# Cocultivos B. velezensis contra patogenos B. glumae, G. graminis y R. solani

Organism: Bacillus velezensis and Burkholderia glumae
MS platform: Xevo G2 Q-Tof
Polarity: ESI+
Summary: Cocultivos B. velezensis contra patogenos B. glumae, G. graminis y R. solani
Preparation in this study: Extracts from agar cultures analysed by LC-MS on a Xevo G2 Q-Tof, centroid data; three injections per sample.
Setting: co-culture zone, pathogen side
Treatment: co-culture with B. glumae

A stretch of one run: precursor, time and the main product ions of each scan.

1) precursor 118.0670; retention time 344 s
strong (>30%): 89.0413 90.0467 91.0571 118.0656
medium (5-30%): 65.0401 77.0405 92.0576
weak (<5%): 78.0448 87.0235 115.0575

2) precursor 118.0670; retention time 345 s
strong (>30%): 89.0411 90.0470 91.0566 118.0667
medium (5-30%): 65.0419 77.0426 92.0606 93.0613 116.0528
weak (<5%): 63.0251 66.0458 75.0244 85.0135 86.0186 88.0334 93.0245 100.0309

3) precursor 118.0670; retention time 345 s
strong (>30%): 89.0405 90.0474 91.0564
medium (5-30%): 65.0415 77.0408 102.0442 118.0676
weak (<5%): 62.0187 74.0175 75.0239 88.0344 92.0605 94.0322 116.0551

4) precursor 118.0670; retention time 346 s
strong (>30%): 89.0406 90.0478 91.0572 118.0667
medium (5-30%): 65.0415 77.0431 86.0149 88.0330 92.0607 100.0327 116.0533
weak (<5%): 87.0229 92.0466 92.0971 104.0486

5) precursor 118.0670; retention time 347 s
strong (>30%): 89.0406 90.0472 91.0563
medium (5-30%): 65.0411 74.0177 77.0439 88.0337 116.0517 118.0664
weak (<5%): 63.0248 85.0067 91.0871 93.0608 94.9677 95.0340

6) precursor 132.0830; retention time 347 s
strong (>30%): 77.0429 89.0411 117.0602
medium (5-30%): 88.0320 90.0479 91.0576 93.0587 103.0518 106.0675 114.0420 115.0578 116.0552 118.0667 119.0745 130.0675 132.0861
weak (<5%): 94.0658 100.0320 104.0502 105.0716 107.0699 109.0445

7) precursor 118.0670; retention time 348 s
strong (>30%): 89.0419 91.0563
medium (5-30%): 77.0407 90.0476
weak (<5%): 63.0280 65.0433 92.0501 92.0629 116.0503

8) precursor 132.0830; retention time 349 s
strong (>30%): 89.0411 105.0731 117.0596
medium (5-30%): 65.0411 77.0415 79.0578 89.0281 90.0438 90.0512 91.0609 94.0661 98.9566 103.0591 104.0599 106.0702 114.0458 115.0585 118.0647 119.0705 130.0692
weak (<5%): 107.0717 120.0754

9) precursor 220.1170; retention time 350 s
strong (>30%): 115.0569 128.0649 143.0759
medium (5-30%): 92.0522 93.0582 116.0629 127.0555 129.0678 142.0670 144.0800 202.0844 204.0864 205.0912 217.0919 218.0999 220.1169
weak (<5%): 65.0419 102.0494 203.0887

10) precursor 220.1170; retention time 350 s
strong (>30%): 115.0566 128.0649 143.0761
medium (5-30%): 92.0521 93.0584 116.0629 129.0677 142.0686 144.0781 202.0783 204.0849 217.0924 218.0990
weak (<5%): 102.0488 203.0862 205.0890 220.1163

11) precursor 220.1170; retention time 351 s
strong (>30%): 92.0517 115.0570 128.0650 143.0754
medium (5-30%): 65.0407 93.0590 116.0635 127.0588 129.0677 142.0657 144.0808 202.0806 204.0842 205.0901 217.0918 218.1012 220.1148
weak (<5%): 102.0485 117.0671

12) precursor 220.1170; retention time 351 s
strong (>30%): 92.0522 115.0564 128.0646 143.0755
medium (5-30%): 65.0421 93.0579 116.0628 129.0672 142.0677 144.0805 202.0821 203.0875 204.0841 205.0873 217.0916 218.1007
weak (<5%): 102.0490 117.0683 127.0557 220.1185

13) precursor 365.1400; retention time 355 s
strong (>30%): 196.9773 228.9207 233.9475 235.9487
medium (5-30%): 79.0125 121.1030 144.0795 145.0844 163.0081 197.9677 216.9967 227.0233 231.9431 231.9680 232.9591 238.0211 239.0252 241.0175 247.9654 252.1137 274.0998 276.9854

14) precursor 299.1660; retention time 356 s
strong (>30%): 115.0568 184.0787
medium (5-30%): 81.0702 110.1079 128.0629 129.0743 141.0726 143.0877 167.0754 168.0786 170.0624 185.0877 194.1015 203.0811 208.1186 209.9093 210.0959 210.1313 254.1168 255.1211 257.1149 285.1423

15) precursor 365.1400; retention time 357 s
strong (>30%): 79.0566 164.0052 199.1315 222.9351 233.9535 235.9429 345.9131
medium (5-30%): 81.0694 118.9609 148.1178 162.9483 190.1217 205.1087 231.9445 233.9399 273.9796 293.1148 295.9572 314.8554 347.2534 347.9359 365.1359

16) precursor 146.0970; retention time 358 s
strong (>30%): 62.9309 64.9291 103.9597
medium (5-30%): 79.0560 91.0561 94.0306 103.0569 104.0627 105.9535 109.8752 115.0571 117.0585 118.0712 123.0600 130.0650 142.0686 143.0720
weak (<5%): 82.9419 128.0557

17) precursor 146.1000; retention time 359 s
strong (>30%): 62.9330 64.9300 103.9588 105.9563
medium (5-30%): 77.0427 91.0580 104.9611 115.0558 118.0778 131.0782 143.0685 144.0724
weak (<5%): 60.9870 64.9780 82.0303 104.0603 106.9623 116.0453 116.0573 117.0594 121.0500 122.0637

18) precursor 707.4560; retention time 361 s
strong (>30%): 707.4603
medium (5-30%): 365.1391
weak (<5%): 366.1443 507.2791 507.3081 695.1445

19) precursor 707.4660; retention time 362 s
strong (>30%): 707.4600
medium (5-30%): 365.1389
weak (<5%): 347.2495 366.1414 507.2755 508.2925

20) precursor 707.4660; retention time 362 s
strong (>30%): 707.4600
medium (5-30%): 365.1393 366.1436
weak (<5%): 174.1318 204.0797 243.1038 347.2505 408.3878 438.2477 507.2801

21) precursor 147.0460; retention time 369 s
strong (>30%): 64.9306
medium (5-30%): 68.9999 90.0467 91.0517 91.0590 92.0703 103.9569 105.9555
weak (<5%): 58.0684 77.0445 78.0470 88.0212 91.0610 95.0871 104.9614 107.0766 129.0598 130.0656 141.0494

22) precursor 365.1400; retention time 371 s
strong (>30%): 105.0351 148.9681 169.1217 181.0636 204.9612 220.9733 224.0318 284.9979
medium (5-30%): 132.0067 147.9833 163.9763 177.1279 187.1545 191.0996 191.1188 195.1838 208.9602 208.9749 219.0240 221.7514 261.9797 270.2858

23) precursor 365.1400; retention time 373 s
strong (>30%): 59.9950 71.0871 83.0896 103.0576 105.0362 126.0362 132.0822 140.9823 141.9874 155.9600 164.1381 164.9732 213.9901 221.1194 225.9724 265.1387 275.9801 275.9951 277.0073 277.9966 318.1887 319.1887

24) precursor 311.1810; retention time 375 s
strong (>30%): 158.0995 159.1069 174.1308
medium (5-30%): 122.0991 130.0676 131.0755 135.0470 144.0485 144.0845 145.0920 146.0637 146.0992 160.1123 161.1007 170.0627
weak (<5%): 118.0700 120.0817 162.0581 172.0791 172.1152 175.1337

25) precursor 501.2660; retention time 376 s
strong (>30%): 501.2683
medium (5-30%): 83.0109 98.0329 111.0492 144.0829 158.0999 174.1331 264.1464 270.0693 291.1617 305.1360 377.1175 381.1696 443.2600
weak (<5%): 80.0577 93.0773 157.0946 158.0752 183.0844 217.0932 352.1416 397.2097

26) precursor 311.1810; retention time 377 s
strong (>30%): 158.0988 159.1071 174.1314
medium (5-30%): 116.0550 120.0845 122.0993 130.0665 131.0750 135.0479 144.0500 144.0848 145.0910 146.0640 160.1121 170.0645 175.1357
weak (<5%): 117.0486 120.0474 146.0970 161.1012 172.0779

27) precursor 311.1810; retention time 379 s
strong (>30%): 158.0996 159.1071 174.1307
medium (5-30%): 88.0214 116.0551 120.0851 121.0922 122.1000 130.0682 131.0747 135.0460 142.0738 144.0457 144.0838 145.0919 146.0630 146.1012 160.1088 161.1026 170.0613
weak (<5%): 77.0430 210.8781

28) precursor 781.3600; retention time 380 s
strong (>30%): 781.3586
weak (<5%): 86.0985 135.1127 147.0586 182.1350 184.0825 223.0868 261.1194 278.1930 319.1930 392.2728 429.2072 446.3040 509.7716 516.7688 533.6522 589.2609 635.2695 637.8764 650.2675 664.3031 696.3134

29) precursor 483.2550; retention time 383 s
strong (>30%): 483.2532
medium (5-30%): 111.0437 111.1144 127.0376 130.0861 156.0716 171.0688 215.1011 227.2040 371.1241 419.4489 448.4493 449.4682
weak (<5%): 137.0630 169.0346 186.0954 214.1640 251.1440 411.1497 436.4640 447.2843 448.2847

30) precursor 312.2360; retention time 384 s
strong (>30%): 198.1318 212.1445 224.1465 254.1957
medium (5-30%): 130.0684 131.0740 135.0455 144.0852 146.1005 158.1010 159.1104 161.0896 183.1051 184.1192 196.1193 197.1231 199.1348 211.8752 213.1538 229.8774 255.2001 312.2365

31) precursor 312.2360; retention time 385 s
strong (>30%): 135.0466 197.1201 198.1302 212.1447 254.1928
medium (5-30%): 77.0369 91.0581 130.0679 143.0769 144.0842 146.0984 158.0957 161.0932 177.0849 182.1016 183.1042 184.1102 196.1187 199.1371 214.1665 224.1476 312.2381

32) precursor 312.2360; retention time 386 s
strong (>30%): 135.0479 144.0838 146.1017 197.1181 198.1314 212.1460 254.1962
medium (5-30%): 91.0564 118.0669 130.0660 133.1080 153.1253 158.1007 159.1043 162.0984 167.9901 183.1054 186.1291 196.1160 214.1614 224.1451 255.2005

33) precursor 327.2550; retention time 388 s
strong (>30%): 209.8747 227.8863
medium (5-30%): 88.0447 109.1031 122.0633 165.0833 210.8707 245.9012
weak (<5%): 106.0727 107.0883 126.0018 130.8365 133.0395 144.0886 192.8609 229.8964

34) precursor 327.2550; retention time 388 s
strong (>30%): 209.8786 227.8844
medium (5-30%): 73.0469 118.0707 148.0320 157.0997 167.0935 177.9799 196.1101 210.8705 214.1160 227.9046 228.8895 247.8913 327.2520
weak (<5%): 69.0718 70.0681 93.0585 134.0969 137.0131 229.8882 245.9008

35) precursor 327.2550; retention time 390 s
strong (>30%): 209.8770 227.8861
medium (5-30%): 118.0678 118.0819 130.0722 174.1224 210.8806 210.9662 228.8876 245.8955 248.9871 267.0876 269.9910
weak (<5%): 80.0582 141.1718 143.0785 146.0982 157.0865 208.1059 252.9656 270.8297 315.1679

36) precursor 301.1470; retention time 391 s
strong (>30%): 122.0108 165.9801 166.9863
medium (5-30%): 108.0059 135.0167 138.9706 139.9739 167.9767 224.0419 225.0501 267.0073
weak (<5%): 102.0349 124.0043 127.0580 165.0710 166.0686 168.9899 228.9079 243.2064 268.0110 269.0040 269.0260

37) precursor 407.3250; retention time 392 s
strong (>30%): 230.9089 231.9191 232.9070 364.9232 407.3271
medium (5-30%): 155.1638 161.1393 166.9558 166.9667 171.1039 172.9338 174.1299 184.9746 196.9370 198.9370 199.9294 231.9046 275.9810 329.1937 365.9159 365.9385 366.9140

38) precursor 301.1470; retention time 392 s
strong (>30%): 165.9805
medium (5-30%): 102.0369 108.0057 122.0090 138.9698 166.9874 167.9805
weak (<5%): 103.0416 135.0181 225.0471 249.9919 267.0123

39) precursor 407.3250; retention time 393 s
strong (>30%): 166.9675 230.9077 232.9062
medium (5-30%): 184.0750 198.9400 231.9102 242.0122 243.0119 306.3401 321.9396 364.9060 365.9167 366.9126
weak (<5%): 108.0404 164.9685 196.9336 200.9327 212.8670 217.1649 228.9041 366.8947 404.2076

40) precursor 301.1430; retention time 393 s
strong (>30%): 165.9812 166.9860
medium (5-30%): 108.0063 122.0097 123.0168 132.9980 138.9687 167.9805 267.0069
weak (<5%): 139.9748 164.9767

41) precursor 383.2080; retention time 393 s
strong (>30%): 70.0679 112.0803 129.1071 383.2093
medium (5-30%): 68.0590 71.0702 109.0667 109.1009 114.0979 121.0918 159.1264 184.0575 198.1258 241.0928 281.1366 283.9253 286.1957 289.1648 297.1710 300.1393 308.2922 357.2198

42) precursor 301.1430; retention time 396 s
strong (>30%): 165.9806
medium (5-30%): 122.0074 138.9670 166.9860 166.9974 167.9767 267.0071
weak (<5%): 108.0040 224.0448 260.1326 268.0102

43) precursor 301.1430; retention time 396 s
strong (>30%): 165.9808 166.9891
medium (5-30%): 108.0048 122.0080 138.9674 167.9788 268.0182 273.1208
weak (<5%): 74.0175 91.0447 93.0646 102.0330 120.0443 139.9751 164.9723 168.9801 266.9995

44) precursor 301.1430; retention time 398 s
strong (>30%): 165.9804 166.9870
medium (5-30%): 79.0561 87.0618 90.0440 93.0681 108.0091 117.0687 122.0081 132.9996 133.1015 135.0119 138.9704 139.9682 157.0888 163.0067 167.9760 168.9793 175.0640 199.1292 259.1272 288.1241

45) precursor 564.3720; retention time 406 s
strong (>30%): 114.0937
medium (5-30%): 109.0983 114.1178 353.3127
weak (<5%): 97.1044 132.1051 171.1235 388.2846 503.4240

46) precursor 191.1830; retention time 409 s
strong (>30%): 77.0395 79.0572 81.0732 91.0570 93.0719 95.0875 105.0742 107.0876
medium (5-30%): 78.9865 94.0756 103.0574 107.0538 109.1053 119.0773 119.0882 121.1001 132.0862 134.1079 135.0483 143.0789 144.0809 186.1275

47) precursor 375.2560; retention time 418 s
strong (>30%): 375.2533
medium (5-30%): 116.0564 158.1514 159.0439 200.1191 223.1176 249.1129 276.0699
weak (<5%): 134.0615 142.0670 149.0302 153.0707 176.0986 186.1292 199.1313 206.1510 221.1113 225.1205 246.1169 261.0255 304.1529 351.2282

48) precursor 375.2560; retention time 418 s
strong (>30%): 375.2534
medium (5-30%): 107.0883 178.0843 202.1187 233.1165 276.1995 289.1432 321.2626 361.1032 361.2307
weak (<5%): 71.0846 88.0205 97.0993 99.0397 116.0545 136.0246 136.0764 272.0695 281.1486 325.1436 330.2137 352.2654

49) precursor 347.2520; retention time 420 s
strong (>30%): 132.0836 174.1306
medium (5-30%): 118.0680 144.0842 145.0911 158.0991 159.1060 175.1331 317.2042 347.2512
weak (<5%): 117.0606 133.0864

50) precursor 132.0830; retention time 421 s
strong (>30%): 89.0415 117.0614
medium (5-30%): 77.0422 90.0503 91.0578 93.0613 103.0552 105.0288 105.0693 119.0766 130.0688 132.0817
weak (<5%): 78.0458 80.0615 106.0642 115.0531 116.0630 124.9655

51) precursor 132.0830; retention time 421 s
strong (>30%): 89.0420 117.0595
medium (5-30%): 63.0208 77.0404 90.0470 91.0587 103.0574 105.0744 106.0679 116.0563 118.0637 128.0586 130.0674
weak (<5%): 129.0556 132.0824

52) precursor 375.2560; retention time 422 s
strong (>30%): 135.0374 197.1147 249.1065 284.0865 345.1819 353.1919
medium (5-30%): 116.0571 138.0880 145.1051 157.0676 158.0988 160.0527 166.0918 171.1143 187.0746 196.1251 212.1118 226.8808 308.0266 315.1478 343.6868 349.2285

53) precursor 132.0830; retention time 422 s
strong (>30%): 89.0402 117.0600 130.0698
medium (5-30%): 77.0408 90.0492 91.0560 93.0577 99.0262 103.0582 105.0719 118.0646
weak (<5%): 79.0552 91.0464 104.0635 106.0720 115.0482 115.0621 119.0701 126.0423

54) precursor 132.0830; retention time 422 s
strong (>30%): 89.0417 117.0596
medium (5-30%): 77.0420 90.0504 91.0596 93.0592 95.0665 103.0538 105.0742 130.0692
weak (<5%): 78.0445 90.9885 100.9503 115.0538 117.1437 132.0847

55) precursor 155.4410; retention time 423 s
strong (>30%): 91.0574 115.0572 142.0693 143.0746
medium (5-30%): 89.0377 114.0462 116.0522 116.0610 126.0483 127.0585 128.0620 129.0634 130.0648 140.0500 141.0724 144.0838
weak (<5%): 103.0627 117.0599 117.0721 141.0628 145.0661

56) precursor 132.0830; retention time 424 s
strong (>30%): 89.0416 117.0609
medium (5-30%): 77.0379 90.0487 103.0517 105.0726 118.0664 130.0669 132.0817
weak (<5%): 90.0662 91.0553 104.0562 115.0331 115.0586

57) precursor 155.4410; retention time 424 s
strong (>30%): 115.0569 143.0758
medium (5-30%): 74.9375 91.0593 101.0411 116.0510 116.0635 126.0577 127.0583 141.0640 141.0766 142.0685 144.0844
weak (<5%): 89.0389 117.0595 117.0722 129.0677 140.0575 143.0386

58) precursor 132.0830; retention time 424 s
strong (>30%): 90.0495 117.0590
medium (5-30%): 77.0423 89.0415 91.0548 103.0496 103.0634 107.1174 115.0530 118.0624 130.0676 132.0865
weak (<5%): 104.0514 128.0567

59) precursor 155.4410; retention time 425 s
strong (>30%): 115.0568 143.0750
medium (5-30%): 91.0557 116.0557 116.0727 127.0566 128.0485 128.0665 130.0632 140.0692 141.0691 142.0666 144.0738 144.0798 144.0869
weak (<5%): 89.0423 103.0559 135.0581

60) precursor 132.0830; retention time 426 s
strong (>30%): 89.0441 117.0607
medium (5-30%): 77.0411 79.0490 90.0501 91.0575 100.9564 103.0597 114.0379 115.0594 117.0957 118.0550 118.0712 129.0482 130.0671
weak (<5%): 79.0574 92.0296 94.0684 98.9594 105.0792 106.0629 120.0721

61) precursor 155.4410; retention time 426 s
strong (>30%): 115.0567 116.0596 143.0758
medium (5-30%): 89.0413 91.0560 102.0490 113.0401 117.0571 117.0695 127.0543 129.0724 130.0725 140.0534 141.0720 142.0698 144.0830
weak (<5%): 114.0474 124.0330 128.0509 130.0627 131.0739 152.0546

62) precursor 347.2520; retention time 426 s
strong (>30%): 132.0834 174.1308
medium (5-30%): 118.0674 144.0838 145.0910 158.0996 159.1066 175.1345 317.2047 347.2526
weak (<5%): 117.0606

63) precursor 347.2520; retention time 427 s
strong (>30%): 174.1308
medium (5-30%): 118.0677 132.0840 144.0835 145.0924 158.0998 159.1058 175.1349 317.2041 347.2516
weak (<5%): 117.0597
